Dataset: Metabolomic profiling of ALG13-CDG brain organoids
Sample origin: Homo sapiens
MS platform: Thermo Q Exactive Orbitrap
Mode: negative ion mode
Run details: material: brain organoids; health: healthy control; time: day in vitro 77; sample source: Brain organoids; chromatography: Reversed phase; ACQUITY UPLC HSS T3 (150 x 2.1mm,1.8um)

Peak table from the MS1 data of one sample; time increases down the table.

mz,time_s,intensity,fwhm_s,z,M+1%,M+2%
481.329,1527,3.4e6,9,1,26,-
399.286,1527,9.3e5,16,1,24,-
503.310,1527,7.9e5,10,1,28,-
467.313,1527,2.6e6,12,1,27,-
489.295,1527,6.6e5,11,-,-,-
413.302,1528,1.6e6,14,1,24,-
498.355,1528,1.6e6,9,1,23,-
253.144,1528,1.3e6,11,-,-,-
484.339,1528,8.8e5,15,1,29,-
236.202,1528,6.7e5,11,-,-,-
257.187,1528,3.6e6,16,1,14,-
385.306,1528,1.2e6,21,-,-,-
268.191,1529,4.2e6,16,1,15,-
317.207,1529,1.8e6,16,1,20,-
171.150,1529,1.4e6,13,-,-,-
266.176,1529,7.8e6,84,1,16,-
280.155,1529,6.9e5,49,-,-,-
210.114,1530,5.3e5,36,-,-,-
73.030,1531,4.0e6,5,-,-,-
342.191,1531,7.4e5,60,-,-,-
233.118,1531,5.9e5,14,-,-,-
85.030,1531,8.3e5,22,-,-,-
240.167,1531,7.2e5,5,-,-,-
350.233,1532,1.3e6,12,-,-,-
523.376,1532,3.7e6,6,1,26,-
525.391,1532,1.7e6,6,-,-,-
325.213,1532,1.1e6,32,-,-,-
524.407,1533,1.0e6,11,1,44,-
344.243,1533,8.1e6,18,1,20,-
142.124,1533,5.1e6,21,1,8,-
284.132,1533,9.1e5,13,-,-,-
511.376,1534,1.2e6,16,1,31,-
343.259,1535,1.4e7,17,1,19,-
284.223,1535,5.7e6,16,1,17,-
283.239,1535,3.2e6,17,1,19,-
509.360,1535,2.5e6,18,1,33,-
198.150,1535,2.2e6,23,-,-,-
318.183,1535,9.4e5,24,-,-,-
510.392,1535,9.3e5,16,1,34,-
139.077,1536,1.6e6,16,-,-,-
319.215,1536,9.0e5,16,-,-,-
427.354,1536,5.5e5,15,-,-,-
73.030,1537,4.0e6,6,-,-,-
127.001,1537,1.9e6,236,-,-,-
337.285,1537,1.1e6,23,1,24,-
342.300,1538,1.4e7,14,1,21,2
339.228,1539,2.1e6,12,-,-,-
222.114,1539,6.2e5,36,-,-,-
223.020,1539,1.7e6,190,-,-,-
309.170,1539,8.9e5,9,-,-,-
236.129,1539,6.4e5,29,-,-,-
194.119,1540,6.3e5,44,-,-,-
211.134,1541,1.1e7,14,1,12,-
73.030,1542,4.0e6,5,-,-,-
145.087,1542,1.8e6,100,-,-,-
381.239,1543,5.0e5,61,-,-,-
302.197,1544,1.9e6,16,-,-,-
282.171,1544,2.6e6,25,1,16,-
201.150,1545,1.1e6,12,-,-,-
193.123,1545,5.1e5,16,-,-,-
328.285,1546,1.2e7,14,1,22,-
183.139,1546,1.9e6,20,-,-,-
338.197,1546,8.8e5,18,-,-,-
196.171,1546,1.3e6,14,-,-,-
144.111,1546,6.3e5,13,-,-,-
73.030,1548,3.7e6,5,-,-,-
327.228,1548,2.2e6,17,-,-,-
262.145,1550,6.6e5,12,-,-,-
240.124,1550,5.5e5,31,-,-,-
351.228,1550,5.2e5,14,-,-,-
169.012,1550,5.2e5,214,-,-,-
281.195,1551,4.4e6,19,1,9,-
371.254,1551,2.6e6,14,-,-,-
298.165,1552,1.3e6,12,1,21,-
312.217,1552,2.8e6,18,1,19,-
469.329,1552,5.1e5,16,-,-,-
242.176,1553,1.6e7,13,1,14,-
372.258,1553,5.4e5,14,-,-,-
252.197,1554,1.9e6,28,-,-,-
292.155,1554,1.8e6,11,1,22,-
359.254,1554,2.6e6,15,1,19,-
335.210,1554,5.8e5,12,-,-,-
354.191,1555,1.4e6,14,1,20,-
155.108,1555,6.1e5,17,-,-,-
526.387,1555,5.8e5,13,-,-,-
170.119,1555,1.2e7,15,1,10,-
73.030,1555,3.9e6,5,-,-,-
264.197,1555,3.9e6,20,1,18,-
102.056,1555,3.2e6,13,-,-,-
251.213,1555,2.6e6,21,1,16,-
298.275,1555,1.2e6,28,-,-,-
357.238,1557,1.6e6,28,-,-,-
325.201,1557,1.3e6,13,-,-,-
239.060,1557,5.0e6,12,1,7,12
310.202,1558,1.2e7,13,1,18,-
329.244,1558,3.5e6,14,1,19,-
308.186,1558,1.3e6,18,1,19,-
252.160,1558,1.2e6,86,-,-,-
267.207,1558,8.6e5,31,-,-,-
240.059,1558,7.5e5,10,-,-,-
327.265,1558,7.5e5,12,-,-,-
223.028,1558,1.3e6,12,-,-,-
439.354,1558,7.2e5,17,-,-,-
415.317,1558,7.0e5,31,-,-,-
228.160,1559,7.2e6,16,1,13,-
192.139,1559,4.4e6,20,1,12,-
240.197,1559,6.7e5,15,-,-,-
329.215,1561,8.7e5,24,-,-,-
293.223,1561,6.0e5,15,-,-,-
316.212,1561,1.4e6,20,1,21,-
335.233,1561,1.2e6,36,1,21,-
219.143,1561,6.4e5,328,-,-,-
495.344,1561,5.7e5,18,-,-,-
281.223,1562,4.3e6,17,1,16,-
283.103,1562,2.8e6,86,-,-,-
181.123,1562,1.0e6,22,-,-,-
186.150,1562,6.5e5,44,-,-,-
401.338,1563,1.2e6,16,1,26,-
561.403,1563,8.5e5,14,-,-,-
334.249,1563,7.2e6,13,1,19,-
208.134,1563,6.6e6,20,1,12,-
292.191,1564,3.2e6,12,1,18,-
269.139,1564,7.5e5,20,-,-,-
366.301,1564,5.3e5,12,-,-,-
155.002,1566,1.5e6,272,-,-,-
299.186,1566,1.1e6,14,1,22,-
322.202,1566,9.5e5,15,-,-,-
243.160,1566,6.6e5,12,-,-,-
250.181,1567,1.1e6,36,1,18,-
372.202,1567,6.8e5,28,-,-,-
281.187,1567,5.0e5,22,-,-,-
354.228,1568,6.5e6,15,1,19,-
73.030,1568,3.2e6,19,-,-,-
187.134,1568,8.7e5,13,-,-,-
224.160,1568,5.4e5,13,-,-,-
241.156,1570,1.0e6,22,-,-,-
223.083,1571,7.1e5,71,-,-,-
221.166,1571,5.1e5,11,-,-,-
368.316,1571,8.4e5,13,-,-,-
365.244,1572,2.8e6,14,1,22,-
393.348,1572,7.5e5,16,-,-,-
345.275,1573,1.9e6,20,1,22,-
303.228,1573,6.4e5,14,-,-,-
395.255,1574,8.1e5,12,-,-,-
493.365,1574,6.8e5,14,-,-,-
324.236,1574,6.1e5,20,-,-,-
140.108,1575,2.4e6,16,1,9,-
296.132,1575,1.2e6,16,-,-,-
326.233,1576,1.4e7,14,1,19,-
266.212,1576,5.7e6,14,1,19,-
194.155,1576,1.0e6,16,-,-,-
355.223,1576,8.6e5,35,-,-,-
302.189,1576,6.1e5,14,-,-,-
242.176,1576,6.5e6,12,1,13,-
279.207,1576,1.6e6,20,1,18,-
324.178,1576,1.1e6,11,-,-,-
282.207,1577,1.4e7,27,1,17,-
383.254,1577,5.3e6,16,1,21,-
142.124,1577,5.2e6,13,1,8,-
416.022,1577,2.7e6,12,1,11,-
256.192,1577,2.2e6,25,-,-,-
318.228,1577,8.0e5,29,-,-,-
224.075,1577,6.6e5,17,-,-,-
509.396,1577,5.0e5,7,-,-,-
323.233,1577,3.0e6,20,-,-,-
100.077,1577,9.1e5,68,-,-,-
250.145,1578,1.4e6,17,1,15,-
315.192,1578,9.6e5,13,-,-,-
223.145,1578,8.9e5,23,-,-,-
236.105,1579,4.0e6,10,1,13,-
220.147,1579,1.4e6,12,1,15,-
221.155,1580,2.9e6,10,1,15,-
520.328,1580,9.6e5,10,1,33,-
286.202,1580,1.7e6,25,1,20,-
375.178,1580,9.5e5,12,-,-,-
254.176,1581,4.1e6,26,1,17,-
73.030,1581,3.2e6,87,-,-,-
167.108,1581,6.7e5,15,-,-,-
372.238,1582,1.7e6,37,1,23,-
326.197,1582,1.7e6,124,-,-,-
239.165,1582,8.3e5,13,-,-,-
315.228,1583,9.5e5,14,-,-,-
309.170,1584,1.8e6,8,1,15,-
174.114,1584,6.0e5,240,-,-,-
312.290,1584,8.5e6,13,1,21,-
309.254,1584,5.0e5,7,-,-,-
283.239,1585,4.1e6,15,1,17,-
363.228,1585,1.1e6,14,-,-,-
369.239,1586,3.3e6,13,1,23,-
319.215,1586,1.3e6,15,-,-,-
240.197,1588,8.2e5,12,-,-,-
195.139,1588,1.4e6,9,-,-,-
262.181,1588,1.4e6,15,1,19,-
239.129,1589,7.2e6,11,1,15,-
395.328,1589,1.4e6,12,1,28,-
427.281,1589,7.2e5,20,-,-,-
198.114,1590,9.2e5,19,-,-,-
412.270,1590,7.0e5,15,-,-,-
384.238,1590,6.5e5,48,-,-,-
254.212,1590,5.1e5,14,-,-,-
